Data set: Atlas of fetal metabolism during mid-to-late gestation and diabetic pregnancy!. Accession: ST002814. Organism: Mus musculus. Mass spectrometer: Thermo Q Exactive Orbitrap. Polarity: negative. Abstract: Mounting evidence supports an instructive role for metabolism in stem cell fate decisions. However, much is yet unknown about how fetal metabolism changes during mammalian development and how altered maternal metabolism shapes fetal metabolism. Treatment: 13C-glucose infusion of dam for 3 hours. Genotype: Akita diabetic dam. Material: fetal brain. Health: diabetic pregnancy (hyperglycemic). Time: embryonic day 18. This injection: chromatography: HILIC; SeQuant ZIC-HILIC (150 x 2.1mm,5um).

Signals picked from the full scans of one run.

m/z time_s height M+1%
784.148 351 7.9e4 39
175.071 351 7.2e4 -
154.946 351 4.4e4 -
182.930 351 3.6e4 -
173.957 351 3.2e4 -
192.087 351 3.1e4 -
140.985 351 2.8e4 -
400.091 351 2.7e4 -
391.570 351 2.6e4 -
221.059 351 2.6e4 -
361.124 351 2.5e4 -
455.096 351 2.3e4 -
197.957 351 1.7e4 -
105.018 354 1.3e5 -
114.068 354 1.1e5 -
236.004 354 8.8e4 -
302.135 354 4.9e4 -
122.974 354 4.8e4 -
232.924 354 4.1e4 -
360.104 354 4.0e4 -
114.039 354 3.7e4 -
347.025 354 3.5e4 -
160.006 354 3.5e4 -
342.042 354 2.8e4 -
302.054 354 2.2e4 -
172.046 354 2.2e4 -
283.078 354 2.0e4 -
166.078 354 1.9e4 -
137.985 354 1.7e4 -
363.020 354 1.6e4 -
187.108 357 1.2e5 -
190.992 357 7.9e4 -
177.039 357 7.7e4 -
242.040 357 7.4e4 -
413.136 357 7.0e4 -
228.993 357 6.6e4 -
117.065 357 6.5e4 -
225.054 357 6.4e4 -
390.981 357 5.7e4 -
129.003 357 4.3e4 -
142.050 357 3.8e4 -
352.034 357 3.7e4 -
306.083 357 3.4e4 -
194.905 357 3.4e4 -
235.953 357 3.1e4 -
189.075 357 2.9e4 -
94.970 357 2.9e4 -
317.111 357 2.9e4 -
201.076 357 2.6e4 -
226.012 357 2.5e4 -
178.017 357 2.3e4 -
118.068 357 2.1e4 -
250.144 357 1.8e4 -
196.028 357 1.8e4 -
227.092 357 1.7e4 -
257.924 357 1.5e4 -
131.045 360 2.1e5 -
282.084 360 1.7e5 10
381.030 360 1.4e5 -
222.043 360 1.3e5 18
114.041 360 1.3e5 -
182.897 360 1.1e5 -
594.209 360 1.1e5 25
114.067 360 1.1e5 -
405.103 360 1.1e5 -
180.039 360 9.6e4 -
180.001 360 9.5e4 -
138.022 360 8.0e4 -
586.177 360 7.2e4 -
336.898 360 6.6e4 -
145.061 360 6.2e4 -
254.033 360 6.1e4 -
429.150 360 5.9e4 -
205.082 360 5.7e4 -
171.076 360 5.3e4 -
305.062 360 5.3e4 -
212.022 360 5.3e4 -
218.021 360 5.1e4 -
128.980 360 5.0e4 -
190.006 360 4.9e4 -
392.059 360 4.7e4 -
364.984 360 4.5e4 -
255.034 360 4.1e4 -
114.058 360 4.0e4 -
180.072 360 4.0e4 -
370.044 360 3.6e4 -
406.901 360 3.6e4 -
432.008 360 3.6e4 -
401.156 360 3.6e4 -
305.011 360 3.3e4 -
94.955 360 3.3e4 -
246.109 360 3.3e4 -
232.064 360 3.1e4 -
115.052 360 3.1e4 -
215.092 360 2.9e4 -
276.054 360 2.6e4 -
313.004 360 2.5e4 -
162.040 360 2.4e4 -
602.240 360 2.3e4 -
320.062 360 2.3e4 -
380.028 360 2.3e4 -
334.101 360 2.2e4 -
208.934 360 1.8e4 -
182.976 360 1.7e4 -
94.982 360 1.7e4 -
116.016 360 1.6e4 -
361.140 363 2.1e5 -
399.096 363 1.7e5 16
270.065 363 1.6e5 -
88.039 363 1.6e5 -
114.086 363 1.1e5 -
226.038 363 1.0e5 -
182.996 363 9.1e4 -
216.087 363 7.6e4 -
333.011 363 7.2e4 -
371.109 363 7.2e4 -
114.051 363 6.9e4 -
312.119 363 6.6e4 -
163.039 363 6.0e4 -
332.134 363 6.0e4 -
217.118 363 5.8e4 -
414.070 363 3.4e4 -
240.054 363 3.2e4 -
185.025 363 3.2e4 -
236.023 363 2.6e4 -
311.115 363 2.5e4 -
300.025 363 2.3e4 -
174.076 363 2.3e4 -
421.077 363 2.2e4 -
201.087 363 2.2e4 -
202.083 363 2.1e4 -
156.077 363 2.1e4 -
394.074 363 2.0e4 -
329.124 363 2.0e4 -
134.960 363 1.8e4 -
213.077 363 1.7e4 -
244.118 363 1.6e4 -
522.244 366 2.0e5 25
334.991 366 1.5e5 -
252.108 366 1.5e5 -
239.003 366 1.4e5 -
544.226 366 1.3e5 31
141.066 366 1.2e5 -
316.980 366 1.1e5 -
520.265 366 9.4e4 -
180.092 366 9.2e4 -
229.047 366 6.2e4 -
180.132 366 4.4e4 -
238.006 366 3.9e4 -
542.247 366 3.8e4 -
283.068 366 3.5e4 -
220.082 366 3.2e4 -
144.065 366 3.1e4 -
178.053 366 2.4e4 -
105.054 366 2.1e4 -
154.061 366 2.0e4 -
196.073 369 2.1e5 -
295.084 369 2.0e5 14
339.192 369 1.3e5 -
134.987 369 1.2e5 -
308.995 369 1.1e5 -
159.076 369 9.9e4 -
135.023 369 7.4e4 -
167.012 369 7.4e4 -
369.098 369 7.0e4 -
552.258 369 5.4e4 -
180.041 369 5.2e4 -
294.087 369 4.6e4 -
324.057 369 3.9e4 -
114.018 369 3.8e4 -
333.995 369 3.6e4 -
330.066 369 2.9e4 -
241.093 369 2.7e4 -
184.968 369 1.9e4 -
152.533 369 1.8e4 -
166.065 369 1.4e4 -
112.039 369 1.4e4 -
252.065 372 1.1e5 14
363.153 372 9.4e4 -
290.088 372 8.4e4 -
502.276 372 7.3e4 -
326.072 372 7.3e4 -
279.052 372 6.1e4 -
331.070 372 3.6e4 -
378.103 372 3.2e4 -
361.174 372 3.1e4 -
304.080 372 2.6e4 -
356.119 372 2.5e4 -
232.093 372 2.5e4 -
271.067 372 2.4e4 -
124.006 372 1.8e4 -
164.037 375 1.9e5 -
309.046 375 1.7e5 14
73.028 375 1.4e5 -
99.044 375 1.2e5 -
135.010 375 9.3e4 -
135.023 375 9.1e4 -
135.069 375 8.3e4 -
160.097 375 6.5e4 -
327.159 375 5.7e4 -
193.071 375 4.3e4 -
356.065 375 4.2e4 -
160.060 375 3.5e4 -
159.040 375 3.3e4 -
120.065 375 2.8e4 -
135.050 375 2.7e4 -
524.257 375 2.5e4 -
158.117 378 1.7e5 -
360.130 378 1.5e5 -
365.119 378 1.5e5 -
182.991 378 1.1e5 -
347.109 378 9.5e4 -
211.038 378 8.9e4 -
141.016 378 8.3e4 -
262.129 378 8.2e4 -
135.071 378 7.6e4 -
345.103 378 7.2e4 -
185.006 378 6.3e4 -
203.103 378 6.1e4 -
135.033 378 5.4e4 -
347.058 378 5.0e4 -
339.110 378 4.9e4 -
206.102 378 4.4e4 -
144.102 378 4.4e4 -
362.102 378 4.3e4 -
344.101 378 4.2e4 -
178.107 378 4.0e4 -
383.203 378 4.0e4 -
334.198 378 3.1e4 -
193.034 378 3.0e4 -
225.037 378 2.9e4 -
381.223 378 2.6e4 -
364.135 378 2.6e4 -
201.124 378 2.5e4 -
352.124 378 2.2e4 -
353.156 381 2.2e5 20
383.113 381 1.5e5 17
245.114 381 9.8e4 -
322.082 381 6.8e4 -
349.161 381 4.8e4 -
175.024 381 4.6e4 -
195.074 381 4.4e4 -
321.113 381 3.1e4 -
397.115 381 3.0e4 -
173.117 381 2.3e4 -
319.106 381 2.1e4 -
304.101 381 1.8e4 -
113.023 384 1.6e5 13
103.002 384 1.1e5 -
366.108 384 7.6e4 -
152.994 384 7.1e4 -
242.051 384 6.0e4 -
353.072 384 4.7e4 -
370.114 384 4.6e4 -
373.124 384 4.3e4 -
318.103 384 3.9e4 -
417.187 384 3.0e4 -
173.081 384 2.8e4 -
326.088 384 2.7e4 -
340.160 384 2.2e4 -
287.035 384 1.8e4 -
329.098 384 1.7e4 -
183.030 388 1.2e5 -
154.017 388 1.2e5 -
437.069 388 1.1e5 -
283.029 388 1.1e5 -
303.058 388 1.0e5 -
361.006 388 9.5e4 -
355.051 388 6.0e4 -
153.016 388 5.8e4 -
227.103 388 5.7e4 -
158.045 388 4.2e4 -
325.040 388 4.2e4 -
403.027 388 3.9e4 -
389.093 388 3.5e4 -
341.037 388 3.3e4 -
341.072 388 3.3e4 -
343.087 388 3.2e4 -
238.050 388 3.1e4 -
359.119 388 3.0e4 -
382.062 388 3.0e4 -
245.085 388 2.9e4 -
95.004 388 2.9e4 -
185.075 388 2.9e4 -
253.092 388 2.7e4 -
182.065 388 2.7e4 -
282.033 388 2.4e4 -
360.010 388 2.4e4 -
329.108 388 2.3e4 -
370.099 388 2.2e4 -
74.992 388 1.9e4 -
162.048 388 1.8e4 -
236.077 388 1.6e4 -
160.024 388 1.5e4 -
102.055 391 2.3e5 -
335.049 391 1.9e5 -
413.070 391 6.2e4 -
182.956 391 6.0e4 -
191.055 391 5.7e4 -
267.025 391 5.4e4 -
347.084 391 3.7e4 -
197.021 391 3.5e4 -
455.079 391 3.3e4 -
161.056 391 3.2e4 -
178.071 391 2.4e4 -
168.017 391 2.2e4 -
284.125 391 2.1e4 -
307.066 394 1.8e5 15
359.047 394 1.6e5 15
377.058 394 7.3e4 -
116.927 394 7.1e4 -
165.033 394 5.7e4 -
357.032 394 4.9e4 -
282.119 394 4.3e4 -
435.053 394 3.3e4 -
456.130 394 3.2e4 -
125.034 394 3.2e4 -
808.117 394 3.2e4 -
94.992 394 2.9e4 -
184.951 394 2.3e4 -
140.918 397 6.3e4 -
142.916 397 6.3e4 -
252.935 397 6.2e4 -
257.077 397 6.2e4 -
203.053 397 5.6e4 -
252.054 397 4.0e4 -
317.108 397 4.0e4 -
353.089 397 3.8e4 -
403.555 397 3.8e4 -
333.068 397 3.5e4 -
205.037 397 3.3e4 -
254.697 397 3.1e4 -
411.082 397 2.6e4 -
267.000 397 2.2e4 -
263.990 397 2.1e4 -
325.094 400 1.1e5 -
252.884 400 1.0e5 -
254.882 400 9.5e4 -
239.114 400 7.4e4 -
254.933 400 6.9e4 -
239.030 400 6.1e4 -
303.001 400 5.9e4 -
246.947 400 4.0e4 -
268.930 400 3.6e4 -
255.822 400 3.6e4 -
184.934 400 3.4e4 -
94.969 400 3.3e4 -
364.984 400 3.0e4 -
288.956 400 2.3e4 -
246.098 400 2.0e4 -
320.091 403 1.6e5 -
355.104 403 1.1e5 -
174.040 403 8.3e4 -
293.054 403 8.1e4 -
269.015 403 7.7e4 -
226.959 403 7.6e4 -
269.961 403 7.1e4 -
271.959 403 7.0e4 -
357.067 403 6.6e4 -
96.958 403 5.7e4 -
265.002 403 4.8e4 -
96.943 403 4.4e4 -
312.908 403 4.2e4 -
190.050 403 4.1e4 -
217.082 403 3.8e4 -
330.918 403 3.5e4 -
217.013 403 3.4e4 -
170.832 403 3.4e4 -
324.098 403 2.7e4 -
330.060 403 2.4e4 -
354.108 403 2.3e4 -
163.060 403 1.6e4 -
285.045 406 2.1e5 12
92.927 406 1.5e5 -
184.081 406 1.3e5 21
94.924 406 1.2e5 -
222.055 406 8.7e4 -
267.018 406 8.1e4 -
304.015 406 6.5e4 -
196.064 406 6.2e4 -
284.049 406 5.7e4 -
306.012 406 5.1e4 -
132.866 406 5.1e4 -
327.086 406 5.1e4 -
227.034 406 5.1e4 -
572.079 406 5.0e4 -
211.083 406 3.9e4 -
291.065 406 3.4e4 -
174.977 406 3.0e4 -
220.057 410 2.3e5 -
161.008 410 2.1e5 -
326.064 410 1.5e5 -
348.086 410 1.4e5 -
381.084 410 1.3e5 -
377.156 410 1.1e5 -
370.139 410 1.0e5 -
363.022 410 9.8e4 -
250.093 410 9.5e4 -
286.123 410 9.2e4 -
288.992 410 8.9e4 -
